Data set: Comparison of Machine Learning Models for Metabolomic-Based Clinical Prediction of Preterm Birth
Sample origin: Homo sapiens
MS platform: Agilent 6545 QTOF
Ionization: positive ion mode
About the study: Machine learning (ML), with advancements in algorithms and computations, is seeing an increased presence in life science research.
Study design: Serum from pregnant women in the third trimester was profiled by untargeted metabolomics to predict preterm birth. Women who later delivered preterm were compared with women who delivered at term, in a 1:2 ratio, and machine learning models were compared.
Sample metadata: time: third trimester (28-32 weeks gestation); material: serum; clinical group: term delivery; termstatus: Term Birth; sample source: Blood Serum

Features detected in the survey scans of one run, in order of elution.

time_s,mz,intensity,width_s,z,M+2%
217,275.136,8.3e2,11,-,-
217,216.055,5.3e2,3,-,-
217,259.151,8.9e2,4,-,-
217,197.087,5.0e2,1,-,-
217,374.203,4.8e2,3,-,-
217,174.092,3.4e2,2,-,-
218,478.251,1.9e3,5,1,-
218,515.282,5.0e2,2,-,-
218,345.150,3.3e2,4,-,-
218,91.504,3.2e2,5,-,-
218,316.211,4.4e2,2,-,-
218,221.078,1.4e3,9,-,-
219,215.089,1.4e3,3,-,-
219,437.224,7.9e2,3,-,-
219,189.123,6.2e2,3,-,-
219,190.084,4.0e2,3,-,-
219,556.308,3.7e2,2,-,-
219,88.509,3.3e2,6,-,-
220,198.044,1.2e3,3,-,-
220,117.549,7.9e2,4,-,-
220,198.083,7.8e2,3,-,-
220,249.157,1.8e3,2,-,-
220,227.175,1.3e3,2,-,-
220,171.099,1.1e3,3,-,-
220,69.494,3.1e2,5,-,-
220,102.091,1.9e3,6,-,-
220,97.036,1.8e3,3,-,-
220,234.110,1.5e3,3,-,-
220,161.058,4.2e2,3,-,-
221,413.215,1.5e3,6,-,-
221,219.084,5.1e2,3,-,-
221,213.073,4.6e2,10,-,-
221,194.079,3.2e2,5,-,-
221,253.104,5.6e2,5,-,-
221,172.097,4.2e2,2,-,-
221,272.185,6.3e2,3,-,-
221,272.118,4.5e2,5,-,-
222,344.157,1.2e3,3,-,-
222,303.141,1.0e3,8,-,-
222,283.169,5.7e2,5,-,-
222,184.097,5.0e2,2,-,-
222,265.191,4.0e2,2,-,-
222,265.153,3.1e2,1,-,-
223,207.063,6.2e2,13,-,-
223,158.096,4.6e2,4,-,-
223,100.112,3.1e2,6,-,-
223,238.105,6.4e2,3,-,-
223,90.976,5.1e2,29,-,-
223,109.516,5.0e2,4,-,-
223,161.064,4.9e2,2,-,-
223,112.076,4.5e2,4,-,-
223,217.099,8.6e2,3,-,-
223,114.055,5.8e2,4,-,-
223,242.032,5.3e2,3,-,-
223,300.202,4.9e2,2,-,-
223,259.114,4.1e2,2,-,-
223,107.966,4.0e2,32,-,-
224,130.030,1.9e3,3,-,-
224,180.578,1.5e3,2,-,-
224,142.054,1.3e3,2,-,-
224,110.536,1.2e3,4,-,-
224,160.064,1.2e3,3,-,-
224,136.046,1.0e3,4,-,-
224,335.157,6.8e2,4,-,-
224,206.088,6.6e2,2,-,-
224,99.080,5.9e2,3,-,-
224,230.106,5.6e2,2,-,-
224,122.545,4.7e2,5,-,-
224,241.015,4.7e2,2,-,-
224,131.551,4.4e2,2,-,-
224,102.032,1.2e3,3,-,-
224,297.093,7.0e2,3,-,-
224,90.022,5.7e2,2,-,-
224,192.073,4.0e2,1,-,-
224,282.042,3.4e2,1,-,-
224,169.086,1.4e3,3,-,-
224,249.070,1.0e3,4,-,-
224,151.075,8.9e2,3,-,-
224,187.096,7.0e2,7,-,-
224,243.054,5.3e2,4,-,-
224,127.041,5.3e2,4,-,-
224,291.131,3.6e2,3,-,-
225,133.538,6.1e2,7,-,-
225,333.177,3.4e2,3,-,-
225,164.077,3.2e2,2,-,-
225,653.361,9.1e2,4,1,-
225,193.094,6.8e2,3,-,-
225,205.106,5.8e2,7,-,-
225,365.176,5.6e2,6,-,-
225,273.130,3.4e2,3,-,-
225,249.157,1.5e3,4,-,-
225,142.543,4.6e2,5,-,-
226,159.112,1.1e3,3,-,-
226,245.099,1.1e3,3,-,-
226,352.221,5.0e2,4,-,-
226,330.178,1.5e3,2,1,-
226,154.085,4.5e2,3,-,-
226,294.178,3.5e2,2,-,-
227,319.135,1.1e3,4,-,-
227,343.030,1.0e3,3,-,-
